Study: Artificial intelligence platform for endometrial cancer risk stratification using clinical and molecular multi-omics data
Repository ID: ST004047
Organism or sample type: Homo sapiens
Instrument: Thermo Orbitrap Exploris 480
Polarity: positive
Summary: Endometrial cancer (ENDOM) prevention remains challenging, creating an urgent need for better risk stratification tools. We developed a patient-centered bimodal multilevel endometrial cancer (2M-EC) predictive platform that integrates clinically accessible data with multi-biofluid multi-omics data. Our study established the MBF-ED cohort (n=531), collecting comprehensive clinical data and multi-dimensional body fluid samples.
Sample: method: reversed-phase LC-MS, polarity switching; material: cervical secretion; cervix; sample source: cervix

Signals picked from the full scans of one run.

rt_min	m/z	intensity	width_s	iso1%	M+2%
1.26	389.240	5.6e5	6	-	-
1.27	116.986	4.8e6	15	-	-
1.27	651.106	1.2e6	10	-	-
1.27	95.049	9.6e5	16	-	-
1.27	496.340	9.6e5	3	-	-
1.27	657.122	7.5e5	9	-	-
1.27	125.025	7.0e5	41	-	-
1.28	613.159	5.2e6	9	25	11
1.28	307.083	5.2e6	10	28	-
1.28	635.142	2.9e6	8	29	12
1.28	326.057	1.4e6	11	29	-
1.28	217.155	1.4e6	7	14	-
1.28	318.068	1.1e6	9	38	-
1.28	484.117	7.2e5	10	-	-
1.28	308.081	6.1e5	8	-	-
1.28	239.101	5.6e5	9	-	-
1.29	70.013	5.0e6	22	-	-
1.29	143.035	1.4e6	43	-	-
1.29	673.088	7.3e5	9	29	-
1.31	149.060	9.6e5	13	-	-
1.32	159.028	4.5e6	11	-	-
1.32	103.054	2.7e6	5	-	-
1.32	283.127	6.5e5	9	-	-
1.33	188.068	3.8e6	11	10	-
1.33	210.050	2.5e6	12	12	-
1.33	243.134	1.4e6	7	-	-
1.33	261.145	8.5e5	10	-	-
1.33	175.001	6.7e5	7	-	-
1.33	131.049	6.5e5	13	-	-
1.33	338.055	5.1e5	15	-	-
1.34	248.077	1.1e6	16	-	-
1.34	344.042	7.2e5	11	-	-
1.35	322.060	2.0e6	9	18	-
1.36	124.024	4.3e6	21	-	-
1.36	367.991	1.0e6	24	22	-
1.36	306.082	7.1e5	9	-	-
1.36	389.973	6.7e5	34	-	-
1.38	88.023	2.6e6	9	-	-
1.38	156.981	1.9e6	10	-	-
1.38	200.040	1.7e6	12	10	-
1.38	182.030	1.5e6	11	-	-
1.38	90.526	1.2e6	23	-	-
1.38	184.980	1.2e6	12	-	-
1.38	324.001	8.5e5	24	-	-
1.38	219.071	7.0e5	10	-	-
1.39	174.991	3.9e6	10	-	-
1.39	275.008	2.9e6	7	12	-
1.39	201.024	1.4e6	10	-	-
1.39	259.030	1.4e6	7	16	-
1.39	198.007	1.2e6	9	-	-
1.39	465.246	7.9e5	5	-	-
1.40	162.998	2.4e6	10	-	-
1.40	296.989	1.7e6	8	-	-
1.40	193.002	1.3e6	11	-	-
1.40	219.035	1.0e6	12	12	23
1.40	277.041	1.0e6	7	-	-
1.40	213.980	6.5e5	9	-	-
1.40	241.017	5.0e5	13	-	-
1.42	113.964	1.7e6	73	-	-
1.42	238.984	1.1e6	13	-	-
1.42	281.012	9.3e5	7	-	-
1.45	302.020	1.2e6	133	-	-
1.47	153.041	1.0e6	7	-	-
1.47	165.051	9.2e5	40	-	-
1.48	348.070	3.5e6	9	9	-
1.48	370.052	9.3e5	7	-	-
1.50	426.991	5.5e5	19	-	-
1.52	113.035	2.4e6	5	-	-
1.52	267.059	1.5e6	5	13	-
1.53	88.023	2.3e6	6	-	-
1.54	136.048	1.7e6	34	-	-
1.54	249.054	5.1e5	5	-	-
1.55	116.986	5.0e6	17	-	-
1.55	346.009	2.8e6	22	17	-
1.55	184.045	9.1e5	46	-	-
1.57	219.134	2.5e6	5	-	-
1.57	241.116	7.6e5	5	-	-
1.57	108.042	6.1e5	6	-	-
1.58	70.013	4.4e6	4	-	-
1.58	229.155	2.7e6	7	9	-
1.58	384.206	2.4e6	3	43	-
1.58	332.562	1.8e6	3	36	-
1.58	340.190	1.6e6	3	-	-
1.58	453.252	1.5e6	3	58	-
1.58	340.441	1.4e6	3	-	-
1.58	84.081	1.2e6	31	-	-
1.58	427.218	9.8e5	3	68	-
1.58	357.191	9.0e5	3	-	-
1.58	321.688	8.7e5	3	-	-
1.58	475.585	7.5e5	4	-	-
1.58	421.590	7.4e5	3	-	-
1.58	404.193	7.3e5	3	-	-
1.58	487.233	5.7e5	3	-	-
1.58	213.123	5.2e5	4	-	-
1.58	323.155	5.1e5	7	-	-
1.58	201.123	5.0e5	4	-	-
1.58	244.166	4.9e5	6	-	-
1.59	479.907	4.7e6	3	60	-
1.59	360.182	4.4e6	3	25	-
1.59	242.150	4.3e6	3	-	-
